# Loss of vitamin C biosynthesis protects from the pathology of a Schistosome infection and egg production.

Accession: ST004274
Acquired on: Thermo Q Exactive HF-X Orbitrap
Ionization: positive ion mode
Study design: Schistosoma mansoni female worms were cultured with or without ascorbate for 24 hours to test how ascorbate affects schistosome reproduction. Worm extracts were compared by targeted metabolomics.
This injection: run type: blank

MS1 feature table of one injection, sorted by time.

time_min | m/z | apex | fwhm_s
6.58 | 104.992 | 1.5e6 | 7
6.58 | 178.133 | 7.9e5 | 7
6.58 | 201.196 | 3.3e5 | 8
6.58 | 105.042 | 3.1e5 | 56
6.58 | 139.017 | 1.3e5 | 14
6.58 | 180.978 | 1.1e5 | 10
6.58 | 163.968 | 9.0e4 | 5
6.58 | 419.275 | 5.1e4 | 36
6.58 | 181.073 | 5.1e4 | 9
6.60 | 97.076 | 6.6e5 | 13
6.60 | 94.045 | 2.1e5 | 28
6.60 | 200.996 | 1.8e5 | 22
6.60 | 120.966 | 1.7e5 | 30
6.60 | 247.003 | 1.7e5 | 12
6.60 | 124.025 | 1.6e5 | 15
6.60 | 94.929 | 1.0e5 | 30
6.60 | 278.954 | 1.0e5 | 6
6.60 | 200.022 | 1.0e5 | 13
6.60 | 252.170 | 8.7e4 | 6
6.60 | 241.049 | 8.4e4 | 14
6.60 | 238.937 | 6.6e4 | 6
6.60 | 323.039 | 5.0e4 | 9
6.60 | 170.092 | 4.9e4 | 5
6.62 | 204.994 | 1.2e6 | 13
6.62 | 222.054 | 8.5e5 | 12
6.62 | 206.077 | 7.5e5 | 15
6.62 | 166.051 | 6.3e5 | 10
6.62 | 206.991 | 5.8e5 | 13
6.62 | 222.004 | 4.5e5 | 10
6.62 | 208.990 | 3.2e5 | 17
6.62 | 160.901 | 1.9e5 | 31
6.62 | 262.981 | 1.8e5 | 13
6.62 | 206.027 | 1.5e5 | 12
6.62 | 136.940 | 1.2e5 | 12
6.62 | 202.969 | 1.0e5 | 6
6.62 | 262.977 | 8.4e4 | 8
6.62 | 97.991 | 7.3e4 | 6
6.62 | 146.018 | 7.3e4 | 17
6.62 | 237.978 | 4.2e4 | 9
6.64 | 140.002 | 7.8e5 | 20
6.64 | 79.990 | 5.9e5 | 48
6.64 | 136.061 | 5.9e5 | 5
6.64 | 199.001 | 5.1e5 | 22
6.64 | 183.061 | 4.8e5 | 16
6.64 | 128.953 | 4.2e5 | 23
6.64 | 199.038 | 3.9e5 | 17
6.64 | 176.139 | 3.3e5 | 32
6.64 | 146.117 | 2.0e5 | 12
6.64 | 169.133 | 1.7e5 | 18
6.64 | 224.087 | 9.5e4 | 6
6.64 | 225.071 | 8.9e4 | 10
6.64 | 165.047 | 8.9e4 | 10
6.64 | 186.995 | 8.3e4 | 9
6.64 | 164.128 | 6.9e4 | 10
6.64 | 179.053 | 6.5e4 | 15
6.64 | 138.027 | 6.5e4 | 10
6.66 | 154.005 | 3.8e5 | 16
6.66 | 78.956 | 2.2e5 | 31
6.66 | 207.078 | 7.9e4 | 17
6.66 | 182.076 | 6.2e4 | 5
6.66 | 144.064 | 5.7e4 | 20
6.66 | 302.030 | 5.2e4 | 6
6.66 | 327.079 | 4.8e4 | 6
6.68 | 119.049 | 2.9e5 | 9
6.68 | 95.049 | 1.6e5 | 12
6.68 | 118.065 | 1.1e5 | 10
6.68 | 280.048 | 7.1e4 | 5
6.68 | 305.097 | 6.0e4 | 12
6.68 | 141.065 | 5.1e4 | 7
6.68 | 163.968 | 5.0e4 | 13
6.68 | 590.424 | 4.6e4 | 8
6.68 | 195.121 | 3.7e4 | 13
6.68 | 141.983 | 3.6e4 | 5
6.70 | 104.107 | 1.4e6 | 5
6.70 | 123.044 | 7.3e5 | 9
6.70 | 91.054 | 7.1e5 | 15
6.70 | 165.054 | 6.8e5 | 9
6.70 | 147.044 | 2.3e5 | 7
6.70 | 430.242 | 8.9e4 | 8
6.70 | 153.063 | 6.4e4 | 23
6.70 | 185.059 | 6.2e4 | 9
6.70 | 181.033 | 5.8e4 | 9
6.70 | 197.961 | 4.6e4 | 9
6.70 | 292.035 | 4.2e4 | 8
6.70 | 181.074 | 4.2e4 | 15
6.71 | 226.044 | 1.8e5 | 10
6.71 | 158.012 | 8.6e4 | 16
6.71 | 242.018 | 8.2e4 | 10
6.73 | 139.050 | 1.9e5 | 7
6.73 | 118.065 | 1.2e5 | 6
6.73 | 121.065 | 9.3e4 | 7
6.73 | 182.034 | 4.9e4 | 10
6.75 | 131.117 | 5.7e5 | 7
6.75 | 244.128 | 1.3e5 | 8
6.75 | 165.091 | 5.5e4 | 18
6.79 | 144.927 | 3.2e5 | 31
6.79 | 224.062 | 4.4e4 | 36
6.79 | 624.235 | 4.1e4 | 13
6.81 | 122.056 | 4.5e5 | 14
6.81 | 118.085 | 2.6e5 | 8
6.81 | 204.071 | 1.9e5 | 6
6.81 | 446.121 | 1.6e5 | 7
6.81 | 122.088 | 1.5e5 | 7
6.81 | 295.102 | 1.5e5 | 14
6.81 | 122.091 | 1.3e5 | 15
6.81 | 261.075 | 8.6e4 | 9
6.81 | 215.175 | 7.3e4 | 7
6.81 | 215.102 | 5.4e4 | 27
6.81 | 503.376 | 4.9e4 | 16
6.81 | 108.057 | 4.0e4 | 14
6.83 | 123.078 | 1.2e5 | 16
6.83 | 87.044 | 9.0e4 | 12
6.83 | 695.356 | 7.5e4 | 16
6.83 | 139.122 | 7.2e4 | 33
6.83 | 226.053 | 7.0e4 | 12
6.83 | 220.049 | 6.9e4 | 7
6.83 | 213.094 | 4.4e4 | 29
6.83 | 71.060 | 3.7e4 | 18
6.85 | 140.003 | 1.8e5 | 10
6.85 | 122.437 | 8.0e4 | 13
6.85 | 140.107 | 7.5e4 | 16
6.85 | 757.370 | 6.1e4 | 7
6.85 | 179.063 | 5.1e4 | 18
6.85 | 223.058 | 4.8e4 | 8
6.85 | 173.092 | 4.0e4 | 14
6.87 | 170.092 | 1.3e5 | 12
6.87 | 107.967 | 5.1e4 | 13
6.87 | 634.451 | 4.6e4 | 7
6.87 | 154.044 | 4.3e4 | 30
6.89 | 122.083 | 1.0e6 | 10
6.89 | 122.085 | 4.7e5 | 8
6.89 | 122.056 | 4.6e5 | 7
6.89 | 721.504 | 6.1e4 | 27
6.89 | 391.283 | 4.7e4 | 28
6.89 | 82.065 | 4.5e4 | 21
6.89 | 262.110 | 4.1e4 | 33
6.91 | 270.147 | 1.7e5 | 25
6.91 | 414.320 | 1.1e5 | 18
6.91 | 218.113 | 9.5e4 | 5
6.91 | 722.507 | 7.2e4 | 15
6.91 | 231.083 | 6.3e4 | 26
6.91 | 248.123 | 6.2e4 | 9
6.91 | 133.105 | 4.9e4 | 20
6.91 | 186.995 | 4.3e4 | 8
6.91 | 465.142 | 4.3e4 | 27
6.91 | 114.073 | 4.2e4 | 9
6.91 | 248.169 | 4.0e4 | 26
6.93 | 144.982 | 2.9e5 | 51
6.93 | 127.050 | 1.0e5 | 9
6.93 | 122.092 | 9.4e4 | 17
6.93 | 121.727 | 7.4e4 | 12
6.93 | 448.116 | 5.2e4 | 25
6.93 | 388.126 | 4.4e4 | 29
6.95 | 122.084 | 5.7e5 | 17
6.95 | 207.097 | 1.1e5 | 10
6.95 | 159.076 | 7.4e4 | 17
6.95 | 344.227 | 7.2e4 | 23
6.95 | 239.148 | 7.2e4 | 24
6.95 | 207.123 | 3.7e4 | 6
6.95 | 142.086 | 3.6e4 | 8
6.96 | 224.112 | 2.2e5 | 12
6.96 | 205.068 | 1.8e5 | 14
6.96 | 213.123 | 1.6e5 | 12
6.96 | 113.071 | 1.5e5 | 57
6.96 | 227.113 | 1.1e5 | 9
6.96 | 177.086 | 8.1e4 | 7
6.96 | 257.124 | 7.3e4 | 13
6.96 | 164.029 | 5.9e4 | 12
6.96 | 81.988 | 5.7e4 | 38
6.96 | 275.109 | 4.7e4 | 8
6.96 | 225.042 | 4.7e4 | 17
6.98 | 230.113 | 2.9e5 | 8
6.98 | 206.102 | 1.6e5 | 13
6.98 | 127.123 | 1.5e5 | 23
6.98 | 175.107 | 1.2e5 | 9
6.98 | 281.112 | 7.3e4 | 6
6.98 | 300.471 | 4.8e4 | 8
6.98 | 207.017 | 4.7e4 | 5
6.98 | 103.086 | 3.6e4 | 9
7.00 | 575.127 | 8.6e4 | 20
7.00 | 382.043 | 5.9e4 | 18
7.00 | 217.104 | 5.4e4 | 33
7.00 | 261.047 | 4.1e4 | 7
7.00 | 114.894 | 3.9e4 | 26
7.02 | 284.133 | 6.9e5 | 13
7.02 | 333.168 | 1.6e5 | 18
7.02 | 266.123 | 1.6e5 | 10
7.02 | 289.088 | 1.1e5 | 10
7.02 | 148.096 | 9.0e4 | 27
7.02 | 148.113 | 5.7e4 | 18
7.02 | 190.107 | 5.0e4 | 22
7.02 | 161.092 | 4.6e4 | 7
7.02 | 95.049 | 3.5e4 | 9
7.04 | 171.112 | 8.8e5 | 15
7.04 | 124.087 | 4.0e5 | 30
7.04 | 188.092 | 5.1e4 | 25
7.04 | 210.016 | 4.2e4 | 7
7.06 | 176.092 | 5.3e4 | 5
7.06 | 170.096 | 3.8e4 | 17
7.06 | 420.317 | 3.7e4 | 21
7.08 | 188.035 | 2.3e5 | 8
7.08 | 104.105 | 2.1e5 | 5
7.08 | 204.008 | 1.1e5 | 7
7.08 | 174.087 | 9.2e4 | 17
7.08 | 105.104 | 8.2e4 | 24
7.08 | 329.007 | 6.4e4 | 13
7.08 | 70.066 | 5.9e4 | 14
7.08 | 89.107 | 5.1e4 | 30
7.08 | 616.174 | 3.8e4 | 8
7.08 | 104.051 | 3.7e4 | 25
7.10 | 104.126 | 2.4e5 | 20
7.10 | 104.100 | 9.2e4 | 9
7.10 | 128.082 | 8.1e4 | 45
7.10 | 104.099 | 6.7e4 | 26
7.10 | 198.097 | 5.7e4 | 11
7.10 | 100.039 | 4.3e4 | 18
7.10 | 194.084 | 4.2e4 | 10
7.12 | 244.078 | 2.3e5 | 9
7.12 | 383.114 | 1.8e5 | 8
7.12 | 185.128 | 1.1e5 | 8
7.12 | 663.451 | 6.0e4 | 12
7.12 | 322.999 | 5.8e4 | 12
7.12 | 221.024 | 3.7e4 | 8
7.14 | 136.061 | 6.3e5 | 30
7.14 | 194.102 | 4.2e5 | 21
7.14 | 430.242 | 8.1e4 | 8
7.14 | 169.097 | 6.9e4 | 16
7.14 | 117.066 | 3.9e4 | 8
7.16 | 165.051 | 1.4e6 | 23
7.16 | 171.112 | 1.1e6 | 7
7.16 | 247.128 | 6.3e5 | 17
7.16 | 261.144 | 5.4e5 | 8
7.16 | 226.179 | 2.4e5 | 10
7.16 | 405.198 | 2.3e5 | 12
7.16 | 263.060 | 1.8e5 | 7
7.16 | 251.054 | 1.8e5 | 13
7.16 | 152.047 | 1.7e5 | 23
7.16 | 247.139 | 1.4e5 | 9
7.16 | 134.081 | 1.3e5 | 29
7.16 | 162.075 | 9.2e4 | 15
7.16 | 279.038 | 8.7e4 | 28
7.16 | 136.087 | 8.4e4 | 14
7.16 | 198.123 | 7.8e4 | 14
7.16 | 344.180 | 7.3e4 | 9
7.16 | 180.086 | 7.1e4 | 7
7.16 | 274.187 | 6.9e4 | 11
7.16 | 178.122 | 6.8e4 | 14
7.16 | 354.284 | 6.7e4 | 18
7.16 | 204.098 | 6.6e4 | 6
7.16 | 212.037 | 6.5e4 | 36
7.16 | 185.092 | 5.3e4 | 31
7.16 | 334.160 | 4.9e4 | 9
7.16 | 721.505 | 4.5e4 | 9
7.16 | 251.031 | 4.3e4 | 6
7.18 | 158.081 | 4.8e4 | 16
7.18 | 234.096 | 4.7e4 | 7
7.18 | 215.102 | 4.3e4 | 6
7.18 | 209.153 | 3.8e4 | 15
7.19 | 132.105 | 2.0e5 | 7
7.19 | 246.180 | 1.0e5 | 17
7.19 | 173.092 | 6.3e4 | 16
7.21 | 139.123 | 1.0e6 | 3
7.21 | 239.105 | 9.3e5 | 8
7.21 | 140.068 | 5.0e5 | 8
7.21 | 349.016 | 4.7e5 | 3
7.21 | 127.050 | 4.0e5 | 11
7.21 | 138.054 | 3.8e5 | 6
7.21 | 261.087 | 2.2e5 | 18
7.21 | 141.065 | 2.1e5 | 19
7.21 | 104.127 | 1.6e5 | 9
7.21 | 129.102 | 1.5e5 | 59
7.21 | 153.065 | 1.4e5 | 7
7.21 | 316.211 | 1.2e5 | 22
7.21 | 177.142 | 9.5e4 | 6
7.21 | 113.034 | 6.6e4 | 14
7.21 | 144.101 | 5.4e4 | 9
7.21 | 183.112 | 5.4e4 | 10
7.21 | 168.069 | 5.0e4 | 11
7.21 | 195.031 | 4.8e4 | 8
7.21 | 256.090 | 4.4e4 | 6
7.23 | 116.107 | 4.7e5 | 30
7.23 | 112.050 | 1.6e5 | 11
7.23 | 148.079 | 1.3e5 | 5
7.23 | 234.107 | 1.1e5 | 11
7.23 | 155.081 | 1.1e5 | 31
7.23 | 269.110 | 9.2e4 | 14
7.23 | 120.055 | 4.7e4 | 9
7.25 | 73.076 | 2.5e5 | 7
7.25 | 119.083 | 1.1e5 | 10
7.25 | 179.063 | 4.9e4 | 9
7.27 | 176.139 | 1.1e6 | 8
7.27 | 104.992 | 5.5e5 | 9
7.27 | 118.089 | 4.2e5 | 9
7.27 | 80.948 | 3.9e5 | 57
7.27 | 110.060 | 3.1e5 | 8
7.27 | 82.945 | 1.6e5 | 22
7.27 | 94.065 | 1.3e5 | 17
7.27 | 156.042 | 9.3e4 | 8
7.27 | 139.086 | 5.7e4 | 13
7.27 | 166.054 | 5.6e4 | 8
7.27 | 452.320 | 4.3e4 | 10
7.29 | 87.092 | 8.2e5 | 8
7.29 | 199.001 | 4.7e5 | 6
7.29 | 123.055 | 3.9e5 | 11
7.29 | 109.076 | 3.7e5 | 25
7.29 | 96.044 | 3.7e5 | 8
7.29 | 96.922 | 3.4e5 | 64
7.29 | 167.154 | 3.3e5 | 7
7.29 | 112.895 | 2.2e5 | 67
7.29 | 110.071 | 1.5e5 | 16
7.29 | 200.996 | 1.4e5 | 7
7.29 | 99.091 | 1.3e5 | 11
7.29 | 120.090 | 1.2e5 | 19
7.29 | 168.076 | 9.2e4 | 9
7.29 | 96.055 | 8.9e4 | 9
7.29 | 131.678 | 7.0e4 | 8
7.29 | 123.079 | 6.6e4 | 16
7.29 | 146.060 | 6.5e4 | 15
7.29 | 167.081 | 6.5e4 | 15
7.29 | 76.076 | 5.5e4 | 14
7.29 | 134.117 | 5.5e4 | 36
7.29 | 77.867 | 4.9e4 | 15
7.29 | 83.046 | 4.7e4 | 45
7.31 | 244.079 | 1.9e5 | 13
7.31 | 204.055 | 9.8e4 | 14
7.31 | 130.069 | 9.8e4 | 15
7.31 | 152.070 | 8.9e4 | 8
7.31 | 166.097 | 6.3e4 | 15
7.31 | 370.294 | 5.9e4 | 5
7.31 | 101.107 | 4.1e4 | 15
7.33 | 124.087 | 3.1e5 | 7
7.33 | 91.054 | 2.9e5 | 13
7.33 | 114.066 | 2.2e5 | 22
7.33 | 225.421 | 1.4e5 | 10
7.33 | 243.108 | 1.1e5 | 25
7.33 | 194.154 | 8.2e4 | 22
7.33 | 279.092 | 7.5e4 | 16
7.33 | 343.164 | 5.9e4 | 8
7.33 | 275.103 | 5.7e4 | 13
7.33 | 206.066 | 5.7e4 | 18
7.33 | 77.844 | 5.5e4 | 9
7.33 | 109.101 | 4.9e4 | 20
7.33 | 151.086 | 4.8e4 | 15
7.35 | 132.078 | 9.9e5 | 5
7.35 | 132.080 | 5.0e5 | 8
7.35 | 132.048 | 2.9e5 | 14
7.35 | 133.073 | 2.9e5 | 13
7.35 | 132.104 | 2.8e5 | 7
7.35 | 162.076 | 1.5e5 | 6
7.35 | 132.081 | 1.5e5 | 9
7.35 | 114.055 | 1.3e5 | 11
7.35 | 322.077 | 8.5e4 | 21
7.35 | 126.066 | 7.4e4 | 14
7.35 | 112.075 | 7.0e4 | 45
7.35 | 154.059 | 6.6e4 | 14
7.35 | 448.118 | 5.8e4 | 13
7.37 | 132.080 | 4.4e5 | 7
7.37 | 280.091 | 2.7e5 | 9
7.37 | 151.047 | 2.1e5 | 9
7.37 | 406.078 | 1.9e5 | 6
7.37 | 383.115 | 1.8e5 | 13
7.37 | 296.065 | 1.4e5 | 8
7.37 | 88.021 | 1.3e5 | 9
7.37 | 421.172 | 1.3e5 | 25
7.37 | 98.919 | 1.2e5 | 17
7.37 | 322.999 | 1.2e5 | 11
7.37 | 495.074 | 1.2e5 | 7
7.37 | 344.981 | 7.4e4 | 7
7.37 | 329.007 | 7.1e4 | 13
7.37 | 459.349 | 5.5e4 | 9
7.37 | 193.001 | 4.8e4 | 15
7.39 | 258.109 | 1.5e6 | 9
7.39 | 148.079 | 1.3e6 | 10
7.39 | 219.026 | 8.7e5 | 11
7.39 | 407.074 | 7.0e5 | 8
7.39 | 307.025 | 2.1e5 | 7
7.39 | 390.104 | 1.9e5 | 8
7.39 | 152.031 | 1.6e5 | 9
7.39 | 575.127 | 1.5e5 | 10
7.39 | 300.470 | 1.1e5 | 17
7.39 | 209.068 | 1.0e5 | 13
7.39 | 98.060 | 9.8e4 | 16
7.39 | 81.070 | 9.0e4 | 21
7.39 | 161.092 | 7.0e4 | 26
7.39 | 511.049 | 6.1e4 | 9
7.39 | 213.094 | 5.4e4 | 8
7.40 | 74.060 | 1.4e6 | 13
7.40 | 391.100 | 5.1e5 | 9
7.40 | 277.061 | 2.4e5 | 7
7.40 | 120.068 | 1.5e5 | 9
7.40 | 164.029 | 1.5e5 | 8
7.40 | 143.081 | 1.4e5 | 14
7.40 | 180.086 | 8.5e4 | 13
7.40 | 153.065 | 6.4e4 | 8
7.42 | 111.091 | 1.4e6 | 5
7.42 | 176.139 | 7.4e5 | 7
7.42 | 199.001 | 4.3e5 | 8
7.42 | 138.055 | 3.9e5 | 6
7.42 | 110.060 | 3.3e5 | 5
7.42 | 196.003 | 2.3e5 | 6
